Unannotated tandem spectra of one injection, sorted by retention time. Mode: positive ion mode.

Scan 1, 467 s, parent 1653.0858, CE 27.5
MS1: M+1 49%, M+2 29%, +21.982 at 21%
strong (>30%): 645.4908 595.4700 646.4923 146.9820 778.5368 769.4885 770.4833 596.4729
medium (5-30%): 1470.7368 504.6157

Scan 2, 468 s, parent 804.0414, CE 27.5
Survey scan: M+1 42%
strong (>30%): 184.0740 146.9822 620.4755 86.0967
medium (5-30%): 598.4914 619.4731 744.4690 621.4804
weak (<5%): 147.9859 313.2746

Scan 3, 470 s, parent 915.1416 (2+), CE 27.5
strong (>30%): 309.2795
medium (5-30%): 310.2824 133.0865 177.1122
weak (<5%): 311.2950 646.4950 595.4709 283.2630 1717.3398 778.5334

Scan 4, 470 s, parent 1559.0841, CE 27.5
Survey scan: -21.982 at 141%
strong (>30%): 146.9820 620.4750 619.4734 595.4706 596.4742 743.4696 719.4589
medium (5-30%): 744.4683 720.4629 803.5444

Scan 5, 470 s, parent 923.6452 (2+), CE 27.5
strong (>30%): 309.2797 283.2637
medium (5-30%): 133.0864 310.2818 284.2672 1474.8546 177.1126 1445.8506
weak (<5%): 403.6618 131.0707

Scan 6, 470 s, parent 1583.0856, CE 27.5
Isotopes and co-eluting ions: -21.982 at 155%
strong (>30%): 619.4671 620.4692 743.4701 146.9818
medium (5-30%): 1099.5981 803.5401 744.4751 1101.2368 386.8811 343.1779

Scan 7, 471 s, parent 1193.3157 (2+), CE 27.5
strong (>30%): 619.4689 645.4904 595.4705 778.5376 802.5302 743.4634 828.5566
medium (5-30%): 620.4730 573.4818 596.4684

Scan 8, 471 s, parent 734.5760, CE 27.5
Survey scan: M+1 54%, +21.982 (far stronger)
strong (>30%): 184.0739 91.9511
medium (5-30%): 282.2799 554.5127 678.9617
weak (<5%): 66.0040

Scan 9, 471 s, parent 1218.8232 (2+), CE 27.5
strong (>30%): 645.4875 769.4846 619.4705 802.5313 1327.5497
medium (5-30%): 668.7471 393.3425 208.2899 311.0666 357.7477

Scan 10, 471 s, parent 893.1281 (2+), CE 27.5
strong (>30%): 309.2795
medium (5-30%): 133.0865 310.2838 177.1129
weak (<5%): 949.2317 622.5960 724.0367 633.9778 589.0153 247.4382

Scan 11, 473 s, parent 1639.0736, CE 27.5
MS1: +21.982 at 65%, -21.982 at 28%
strong (>30%): 184.0739
medium (5-30%): 146.9822 596.4734
weak (<5%): 595.4724 945.1367 735.0867 719.4781 486.9096 125.0001 215.5024

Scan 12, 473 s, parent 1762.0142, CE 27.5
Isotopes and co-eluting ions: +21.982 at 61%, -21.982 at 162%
strong (>30%): 286.9908 903.4943
medium (5-30%): 1213.2318 977.3909 621.4891 746.0974 451.9155 224.6237 214.1405 150.2917

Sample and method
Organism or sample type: Mus musculus
Instrument: Thermo Q Exactive Orbitrap
Medium: control diet
Treatment: vehicle
Material: blood plasma
Run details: sample source: Plasma; chromatography: Reversed phase; Thermo Acclaim C30 (150 x 2.1mm,3um); diet: ctrl
Data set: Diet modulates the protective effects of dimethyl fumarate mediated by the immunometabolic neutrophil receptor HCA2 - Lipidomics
